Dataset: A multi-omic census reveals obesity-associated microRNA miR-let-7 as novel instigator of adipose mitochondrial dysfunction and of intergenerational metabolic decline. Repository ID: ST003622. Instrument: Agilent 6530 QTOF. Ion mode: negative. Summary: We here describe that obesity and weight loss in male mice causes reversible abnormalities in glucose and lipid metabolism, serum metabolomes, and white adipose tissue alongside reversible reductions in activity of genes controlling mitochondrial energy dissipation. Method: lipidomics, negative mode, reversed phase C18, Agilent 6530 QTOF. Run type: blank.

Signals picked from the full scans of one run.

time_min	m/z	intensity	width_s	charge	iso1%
0.12	377.097	9.9e2	2	-	-
0.13	401.142	1.7e3	6	-	-
0.13	423.140	1.4e3	5	-	-
0.14	306.032	1.3e3	3	-	-
0.15	422.142	1.6e3	12	-	-
0.16	195.995	1.1e3	10	-	-
0.18	96.973	1.0e3	4	-	-
0.19	301.007	1.3e3	10	-	-
0.19	223.140	1.1e3	3	-	-
0.20	240.978	1.3e3	7	-	-
0.20	180.975	1.5e3	7	-	-
0.20	195.089	1.3e3	6	-	-
0.20	482.157	1.1e3	5	-	-
0.20	377.092	9.1e2	6	-	-
0.21	334.078	1.0e3	12	-	-
0.22	448.175	9.3e2	7	-	-
0.23	146.971	1.6e3	11	-	-
0.24	223.144	1.1e3	3	-	-
0.24	431.168	9.8e2	8	-	-
0.25	335.038	1.2e3	6	-	-
0.25	253.032	1.1e3	4	-	-
0.25	293.052	9.7e2	4	-	-
0.26	306.029	1.4e3	6	-	-
0.26	423.145	1.1e3	5	-	-
0.26	633.034	9.5e2	5	-	-
0.26	253.036	9.5e2	5	-	-
0.27	283.039	1.2e3	3	-	-
0.44	1037.990	9.5e2	21	-	-
0.50	249.968	1.0e3	23	-	-
0.58	1040.033	1.7e3	14	-	-
0.60	1040.048	1.1e3	4	-	-
0.76	138.024	1.5e3	5	-	-
0.76	478.989	1.2e3	5	-	-
0.77	456.998	1.7e3	6	-	-
0.77	397.229	1.2e3	4	-	-
0.77	226.985	1.2e3	4	-	-
0.78	314.983	1.5e3	5	-	-
0.78	563.336	1.2e3	2	-	-
0.78	227.204	1.2e3	5	-	-
0.78	401.137	1.2e3	6	-	-
0.78	195.994	1.2e3	5	-	-
0.78	323.199	1.1e3	2	-	-
0.78	396.987	9.7e2	2	-	-
0.78	294.185	1.7e3	4	-	-
0.78	447.234	1.6e3	3	-	-
0.78	249.151	1.5e3	4	-	-
0.78	453.287	1.5e3	3	-	-
0.78	939.586	1.4e3	3	1	67
0.78	96.972	1.2e3	5	-	-
0.78	203.026	1.0e3	4	-	-
0.78	303.003	9.9e2	3	-	-
0.79	234.981	1.6e3	4	-	-
0.79	353.206	1.5e3	5	-	-
0.79	456.220	1.4e3	2	-	-
0.79	171.102	1.3e3	3	-	-
0.79	376.107	1.0e3	2	-	-
0.79	259.140	1.0e3	3	-	-
0.79	179.017	9.3e2	3	-	-
0.80	155.005	1.7e3	5	-	-
0.80	301.008	1.7e3	5	-	-
0.80	359.001	1.5e3	4	-	-
0.80	204.975	1.1e3	6	-	-
0.81	489.279	1.7e3	6	-	-
0.81	181.075	1.5e3	4	-	-
0.81	255.014	1.4e3	4	-	-
0.81	179.058	1.3e3	4	-	-
0.81	209.007	1.3e3	5	-	-
0.81	621.003	1.2e3	5	-	-
0.81	269.091	1.1e3	3	-	-
0.81	586.334	1.1e3	3	-	-
0.81	241.219	1.1e3	5	-	-
0.81	359.189	1.0e3	3	-	-
0.81	821.486	9.7e2	2	-	-
0.82	305.218	1.7e3	5	-	-
0.82	219.007	1.5e3	4	-	-
0.82	249.977	1.5e3	4	-	-
0.82	195.997	1.2e3	3	-	-
0.82	293.048	1.2e3	3	-	-
0.82	441.005	9.6e2	4	-	-
0.83	132.871	1.7e3	5	-	-
0.83	777.467	1.5e3	4	-	-
0.83	373.014	1.4e3	4	-	-
0.83	306.027	1.2e3	5	-	-
0.83	499.330	1.4e3	4	-	-
0.84	539.000	1.5e3	6	-	-
0.86	1077.983	1.5e3	3	-	-
0.88	689.412	1.7e3	8	-	-
0.88	1198.181	1.7e3	6	-	-
0.88	1092.138	1.7e3	3	-	-
0.91	645.382	1.7e3	8	-	-
0.91	422.138	1.4e3	3	-	-
0.91	894.036	1.3e3	3	-	-
0.92	598.350	1.2e3	6	-	-
0.92	469.285	1.5e3	2	-	-
0.93	221.022	1.6e3	4	-	-
0.93	403.016	9.3e2	4	-	-
0.94	654.375	1.7e3	4	-	-
0.94	601.361	1.6e3	3	-	-
0.94	455.015	1.3e3	22	-	-
0.95	224.028	1.7e3	4	-	-
